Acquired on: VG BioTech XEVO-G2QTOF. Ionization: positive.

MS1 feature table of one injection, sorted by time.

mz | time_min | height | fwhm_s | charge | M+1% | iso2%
675.159 | 2.77 | 3.8e2 | 3 | - | - | -
705.144 | 2.77 | 2.0e2 | 14 | - | - | -
711.205 | 2.77 | 2.0e2 | 12 | - | - | -
145.083 | 2.77 | 2.0e2 | 3 | - | - | -
185.117 | 2.77 | 1.7e2 | 6 | - | - | -
121.063 | 2.79 | 6.7e2 | 6 | - | - | -
213.074 | 2.79 | 5.5e2 | 3 | - | - | -
692.169 | 2.79 | 5.5e2 | 6 | - | - | -
674.143 | 2.79 | 4.8e2 | 4 | 1 | 29 | 39
497.245 | 2.79 | 4.0e2 | 6 | - | - | -
483.203 | 2.79 | 3.1e2 | 5 | - | - | -
113.094 | 2.79 | 2.9e2 | 5 | - | - | -
273.058 | 2.79 | 2.6e2 | 6 | - | - | -
339.105 | 2.79 | 1.9e2 | 11 | - | - | -
209.083 | 2.79 | 1.4e2 | 12 | - | - | -
85.027 | 2.79 | 1.4e2 | 10 | - | - | -
162.053 | 2.80 | 3.2e2 | 6 | - | - | -
488.120 | 2.80 | 2.2e2 | 6 | - | - | -
158.118 | 2.80 | 1.7e2 | 5 | - | - | -
913.289 | 2.82 | 6.2e2 | 4 | - | - | -
127.074 | 2.82 | 3.7e2 | 9 | - | - | -
159.090 | 2.82 | 3.2e2 | 4 | - | - | -
914.280 | 2.82 | 2.8e2 | 4 | - | - | -
706.170 | 2.82 | 2.5e2 | 6 | - | - | -
97.028 | 2.82 | 1.4e2 | 15 | - | - | -
140.069 | 2.84 | 3.5e2 | 6 | - | - | -
707.164 | 2.84 | 3.4e2 | 11 | - | - | -
149.095 | 2.84 | 2.5e2 | 9 | - | - | -
448.106 | 2.84 | 2.1e2 | 8 | - | - | -
105.069 | 2.84 | 2.0e2 | 9 | - | - | -
109.100 | 2.84 | 1.5e2 | 11 | - | - | -
295.105 | 2.84 | 1.5e2 | 7 | - | - | -
107.085 | 2.84 | 1.3e2 | 14 | - | - | -
488.112 | 2.84 | 1.2e2 | 11 | - | - | -
295.060 | 2.85 | 5.8e2 | 7 | - | - | -
689.169 | 2.85 | 2.8e2 | 14 | 1 | 46 | -
693.204 | 2.89 | 7.1e2 | 7 | 1 | 31 | -
447.111 | 2.89 | 7.1e2 | 8 | - | - | -
705.165 | 2.89 | 6.1e2 | 21 | - | - | -
242.143 | 2.89 | 3.1e2 | 7 | - | - | -
516.130 | 2.89 | 1.8e2 | 8 | - | - | -
501.145 | 2.89 | 1.8e2 | 14 | - | - | -
155.106 | 2.89 | 1.5e2 | 9 | - | - | -
489.145 | 2.89 | 1.4e2 | 6 | - | - | -
209.117 | 2.89 | 1.3e2 | 6 | - | - | -
487.129 | 2.91 | 4.6e2 | 7 | - | - | -
517.125 | 2.91 | 3.4e2 | 11 | - | - | -
499.126 | 2.91 | 3.3e2 | 11 | - | - | -
159.116 | 2.91 | 2.4e2 | 8 | - | - | -
335.128 | 2.91 | 1.9e2 | 7 | - | - | -
723.174 | 2.91 | 1.5e2 | 10 | - | - | -
217.159 | 2.92 | 4.6e2 | 7 | - | - | -
811.173 | 2.92 | 2.8e2 | 4 | - | - | -
267.156 | 2.92 | 2.4e2 | 7 | - | - | -
674.131 | 2.92 | 1.6e2 | 9 | - | - | -
584.234 | 2.94 | 2.1e2 | 8 | - | - | -
153.054 | 2.94 | 1.6e2 | 11 | - | - | -
169.979 | 2.94 | 1.5e2 | 13 | - | - | -
137.060 | 2.95 | 5.1e2 | 10 | - | - | -
127.077 | 2.95 | 2.8e2 | 5 | - | - | -
127.039 | 2.95 | 2.5e2 | 8 | - | - | -
407.130 | 2.96 | 3.7e2 | 6 | - | - | -
121.059 | 2.96 | 1.5e2 | 8 | - | - | -
295.097 | 2.96 | 1.3e2 | 7 | - | - | -
205.122 | 2.97 | 7.6e2 | 8 | - | - | -
223.130 | 2.97 | 5.6e2 | 6 | - | - | -
660.158 | 2.97 | 5.5e2 | 5 | 1 | 49 | -
515.124 | 2.97 | 4.6e2 | 8 | - | - | -
165.089 | 2.97 | 4.4e2 | 5 | - | - | -
182.983 | 2.97 | 2.5e2 | 12 | - | - | -
111.019 | 2.97 | 2.4e2 | 6 | - | - | -
377.089 | 2.97 | 1.3e2 | 5 | - | - | -
165.093 | 2.98 | 4.6e2 | 6 | - | - | -
323.125 | 2.98 | 3.8e2 | 5 | - | - | -
207.139 | 2.98 | 2.7e2 | 5 | - | - | -
213.109 | 2.98 | 2.2e2 | 18 | - | - | -
517.133 | 3.01 | 4.9e2 | 3 | - | - | -
692.168 | 3.01 | 3.1e2 | 5 | - | - | -
343.092 | 3.01 | 1.9e2 | 9 | - | - | -
186.955 | 3.01 | 1.9e2 | 6 | - | - | -
676.175 | 3.01 | 1.9e2 | 5 | - | - | -
121.067 | 3.01 | 1.7e2 | 11 | - | - | -
113.964 | 3.01 | 1.6e2 | 7 | - | - | -
225.149 | 3.01 | 6.4e2 | 6 | - | - | -
443.170 | 3.01 | 2.3e2 | 6 | - | - | -
153.094 | 3.01 | 2.1e2 | 16 | - | - | -
169.086 | 3.01 | 1.9e2 | 10 | - | - | -
169.975 | 3.01 | 1.8e2 | 10 | - | - | -
243.159 | 3.01 | 1.7e2 | 5 | - | - | -
339.109 | 3.02 | 5.7e2 | 3 | - | - | -
197.081 | 3.02 | 3.9e2 | 6 | - | - | -
153.091 | 3.02 | 2.7e2 | 7 | - | - | -
661.183 | 3.02 | 2.0e2 | 11 | - | - | -
304.137 | 3.02 | 1.7e2 | 8 | - | - | -
169.122 | 3.02 | 1.6e2 | 4 | - | - | -
233.152 | 3.02 | 1.6e2 | 9 | - | - | -
445.188 | 3.02 | 1.5e2 | 7 | - | - | -
393.153 | 3.02 | 1.3e2 | 8 | - | - | -
479.167 | 3.02 | 1.3e2 | 10 | - | - | -
165.054 | 3.04 | 4.4e2 | 9 | - | - | -
417.149 | 3.04 | 1.8e2 | 9 | - | - | -
409.160 | 3.04 | 1.7e2 | 9 | - | - | -
153.127 | 3.06 | 5.4e2 | 5 | - | - | -
259.079 | 3.06 | 1.5e2 | 9 | - | - | -
151.112 | 3.06 | 1.5e2 | 10 | - | - | -
499.185 | 3.07 | 4.7e2 | 8 | - | - | -
133.099 | 3.07 | 3.7e2 | 9 | - | - | -
773.220 | 3.07 | 3.5e2 | 8 | - | - | -
301.038 | 3.07 | 3.5e2 | 8 | - | - | -
119.084 | 3.07 | 2.6e2 | 3 | - | - | -
181.049 | 3.09 | 6.1e2 | 3 | - | - | -
398.201 | 3.09 | 5.3e2 | 8 | - | - | -
391.099 | 3.09 | 4.6e2 | 7 | - | - | -
451.154 | 3.09 | 4.0e2 | 6 | - | - | -
337.090 | 3.09 | 3.6e2 | 6 | - | - | -
693.205 | 3.09 | 3.4e2 | 10 | - | - | -
145.086 | 3.09 | 3.2e2 | 8 | - | - | -
193.156 | 3.09 | 2.8e2 | 8 | - | - | -
461.229 | 3.09 | 2.7e2 | 7 | - | - | -
419.133 | 3.11 | 3.9e2 | 8 | - | - | -
447.112 | 3.11 | 3.2e2 | 13 | - | - | -
693.191 | 3.11 | 3.0e2 | 13 | - | - | -
343.085 | 3.11 | 1.8e2 | 11 | - | - | -
179.109 | 3.11 | 1.7e2 | 13 | - | - | -
171.100 | 3.11 | 1.6e2 | 10 | - | - | -
139.039 | 3.11 | 1.3e2 | 8 | - | - | -
361.098 | 3.15 | 5.3e2 | 9 | - | - | -
586.252 | 3.15 | 3.8e2 | 5 | - | - | -
295.102 | 3.15 | 3.1e2 | 9 | - | - | -
287.051 | 3.15 | 2.7e2 | 8 | - | - | -
761.226 | 3.15 | 2.5e2 | 8 | - | - | -
207.102 | 3.15 | 2.5e2 | 12 | - | - | -
393.161 | 3.15 | 2.1e2 | 9 | - | - | -
367.149 | 3.17 | 3.7e2 | 12 | - | - | -
130.965 | 3.17 | 1.6e2 | 7 | - | - | -
111.020 | 3.17 | 1.4e2 | 4 | - | - | -
389.216 | 3.17 | 1.3e2 | 10 | - | - | -
675.190 | 3.18 | 2.9e2 | 3 | - | - | -
427.134 | 3.18 | 1.9e2 | 9 | - | - | -
402.189 | 3.19 | 5.1e2 | 9 | 1 | 40 | -
199.134 | 3.19 | 2.8e2 | 15 | - | - | -
155.107 | 3.19 | 2.5e2 | 26 | - | - | -
201.164 | 3.19 | 2.5e2 | 3 | - | - | -
183.101 | 3.19 | 2.3e2 | 13 | - | - | -
113.096 | 3.19 | 1.5e2 | 8 | - | - | -
495.213 | 3.21 | 6.4e2 | 8 | - | - | -
472.245 | 3.21 | 3.4e2 | 8 | - | - | -
393.126 | 3.21 | 3.0e2 | 13 | - | - | -
187.133 | 3.21 | 2.5e2 | 8 | - | - | -
171.140 | 3.21 | 2.4e2 | 13 | - | - | -
474.184 | 3.21 | 2.4e2 | 18 | - | - | -
110.019 | 3.21 | 2.3e2 | 31 | - | - | -
153.123 | 3.21 | 1.6e2 | 8 | - | - | -
422.134 | 3.22 | 5.2e2 | 8 | - | - | -
207.133 | 3.22 | 4.1e2 | 9 | - | - | -
345.133 | 3.22 | 2.5e2 | 11 | - | - | -
622.277 | 3.22 | 1.7e2 | 11 | - | - | -
211.133 | 3.22 | 1.3e2 | 7 | - | - | -
642.302 | 3.24 | 7.0e2 | 6 | - | - | -
115.038 | 3.28 | 6.1e2 | 5 | - | - | -
253.106 | 3.28 | 4.7e2 | 5 | - | - | -
85.029 | 3.28 | 3.7e2 | 8 | - | - | -
127.039 | 3.29 | 7.9e2 | 7 | - | - | -
91.054 | 3.29 | 3.5e2 | 8 | - | - | -
169.050 | 3.29 | 3.0e2 | 12 | - | - | -
487.190 | 3.29 | 3.0e2 | 7 | - | - | -
217.160 | 3.29 | 2.2e2 | 17 | - | - | -
180.103 | 3.29 | 1.6e2 | 11 | - | - | -
464.214 | 3.29 | 1.3e2 | 6 | - | - | -
191.106 | 3.31 | 2.7e2 | 16 | - | - | -
1045.450 | 3.31 | 1.9e2 | 6 | - | - | -
207.067 | 3.33 | 6.6e2 | 4 | - | - | -
209.118 | 3.33 | 5.6e2 | 8 | - | - | -
158.962 | 3.33 | 5.4e2 | 8 | - | - | -
343.174 | 3.33 | 4.5e2 | 8 | - | - | -
158.002 | 3.33 | 3.7e2 | 24 | - | - | -
191.166 | 3.33 | 2.4e2 | 10 | - | - | -
559.197 | 3.33 | 2.2e2 | 11 | - | - | -
227.129 | 3.35 | 7.5e2 | 4 | - | - | -
389.152 | 3.35 | 5.9e2 | 5 | - | - | -
273.177 | 3.35 | 5.7e2 | 12 | - | - | -
438.193 | 3.35 | 4.9e2 | 15 | - | - | -
127.111 | 3.35 | 4.1e2 | 6 | - | - | -
656.274 | 3.35 | 3.0e2 | 13 | - | - | -
167.070 | 3.35 | 2.1e2 | 16 | - | - | -
185.118 | 3.35 | 2.0e2 | 11 | - | - | -
155.141 | 3.35 | 1.9e2 | 14 | - | - | -
723.216 | 3.35 | 1.4e2 | 10 | - | - | -
171.136 | 3.37 | 4.6e2 | 8 | - | - | -
186.954 | 3.37 | 1.6e2 | 12 | - | - | -
130.967 | 3.37 | 1.5e2 | 8 | - | - | -
303.125 | 3.37 | 1.4e2 | 11 | - | - | -
609.281 | 3.41 | 7.1e2 | 6 | 1 | 53 | -
171.100 | 3.41 | 4.4e2 | 7 | - | - | -
838.394 | 3.41 | 3.3e2 | 5 | - | - | -
373.132 | 3.41 | 2.4e2 | 12 | - | - | -
404.195 | 3.41 | 2.3e2 | 10 | - | - | -
438.187 | 3.43 | 4.6e2 | 4 | - | - | -
355.103 | 3.43 | 4.4e2 | 5 | - | - | -
211.131 | 3.43 | 3.0e2 | 17 | - | - | -
